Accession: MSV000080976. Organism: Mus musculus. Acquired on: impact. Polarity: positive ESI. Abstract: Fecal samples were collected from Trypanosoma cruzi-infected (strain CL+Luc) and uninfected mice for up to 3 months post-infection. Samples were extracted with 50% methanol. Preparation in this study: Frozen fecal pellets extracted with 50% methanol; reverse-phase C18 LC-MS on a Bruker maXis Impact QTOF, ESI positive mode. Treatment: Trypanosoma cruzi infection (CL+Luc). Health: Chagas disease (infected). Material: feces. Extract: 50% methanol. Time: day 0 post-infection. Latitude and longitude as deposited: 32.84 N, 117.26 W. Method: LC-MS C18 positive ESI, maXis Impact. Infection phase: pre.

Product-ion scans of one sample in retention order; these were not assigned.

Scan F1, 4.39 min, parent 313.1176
253.090:100 211.078:50 212.083:15 254.090:13 156.079:8 135.119:7 105.074:7 107.053:6 124.078:6 108.048:5 109.105:5 225.096:5 95.092:5 255.095:5 173.061:4 91.060:4 111.089:4

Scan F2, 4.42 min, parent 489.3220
233.168:100 120.085:49 261.163:46 86.101:31 116.075:25 229.158:18 234.171:18 262.166:9 121.088:5 230.162:3

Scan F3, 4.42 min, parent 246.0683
228.052:100 212.075:31 204.051:18 182.064:13 229.053:12 213.081:12 201.041:12 176.056:12 145.069:10 184.080:9 173.088:9 160.079:8 166.070:8 115.059:7 172.079:6 198.059:6 195.071:5 185.084:5 194.063:5 129.073:4 200.074:4 231.036:4 203.044:4 200.056:4 177.041:4 154.068:3 199.066:3 159.029:3 230.050:3

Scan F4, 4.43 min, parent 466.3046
110.075:100 420.288:90 156.080:87 422.306:25 421.293:25 147.121:24 135.122:17 133.105:13 109.104:13 251.182:12 119.090:12 95.089:12 402.277:11 145.105:11 152.063:10 344.179:10 125.101:10 130.070:10 185.134:10 464.283:10 463.287:9 105.074:9 385.047:9 111.079:8 112.092:8 197.136:8 295.228:8 107.089:8 271.210:8 343.165:8 151.081:8 263.094:8 171.124:7 211.130:7 225.167:7 144.085:7

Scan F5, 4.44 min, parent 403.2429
331.212:100 332.216:15

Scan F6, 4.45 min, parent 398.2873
131.075:100 103.081:17 331.211:12 147.082:6 309.078:6 105.074:6 132.077:6 110.078:6 363.308:6 133.070:6 346.283:6 245.135:5 163.078:5 395.238:5 117.094:5 121.106:5 396.267:5 159.120:5 271.178:5 109.103:5 345.265:5 326.084:4 173.135:4 361.287:4 175.138:4 313.114:4 147.120:4 189.116:4 263.088:4 93.076:4 344.258:4 151.082:4 119.087:4 133.106:3 185.135:3 362.293:3

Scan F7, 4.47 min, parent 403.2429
331.212:100 332.215:15

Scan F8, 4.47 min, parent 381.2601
131.074:100 103.080:23 119.090:13 213.131:12 231.141:10 85.069:8 109.106:8 107.091:7 95.089:7 143.090:7 177.059:6 133.110:6 105.076:6 59.057:5 91.060:5 185.100:5 185.136:5 379.247:5 203.146:5 161.100:5 235.163:5 86.103:4 107.053:4 379.212:4 110.074:4 138.057:4 175.127:4 189.125:4 93.074:4 283.172:4 133.070:4 203.104:4 159.129:4

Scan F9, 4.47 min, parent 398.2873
131.074:100 103.080:23 331.212:21 132.078:7 117.095:6 189.116:5 72.086:3 381.311:3

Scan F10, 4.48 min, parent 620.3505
466.234:100 373.178:68 467.242:38 540.008:36 591.318:35 206.121:33 465.226:30 277.194:29 464.220:29 454.272:25 472.284:24 250.109:21 499.269:21 589.304:20 468.250:16 455.272:12 374.181:11 299.141:10 496.245:10 473.284:10 477.991:10 363.194:10 558.020:9 592.322:8 498.262:7 391.190:7 421.241:7 590.305:6 343.168:6 313.179:6 344.175:6 393.971:6 207.123:5 455.989:5 263.143:5 278.196:5

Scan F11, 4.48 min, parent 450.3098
137.064:100 110.075:55 156.081:51 404.293:51 325.112:30 133.033:28 296.154:22 175.043:20 405.297:17 115.091:16 447.276:15 293.214:15 111.079:13 177.056:13 150.062:13 135.122:13 138.067:13 134.033:13 324.148:12 159.120:11 149.137:11 213.163:10 173.133:10 448.273:10 149.063:9 293.150:9 123.123:9 406.306:9 133.105:9 157.103:8 271.209:8 159.105:8 293.079:8 95.090:7 165.057:7 269.176:7

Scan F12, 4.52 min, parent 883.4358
617.250:100 323.094:78 439.188:56 618.254:38 589.255:21 324.097:16 422.161:16 315.137:15 440.191:14 250.147:10 493.198:10 619.255:8 590.258:8 267.173:5 615.235:5 298.109:5 137.063:4 291.067:4 423.164:4 437.172:4 201.058:3
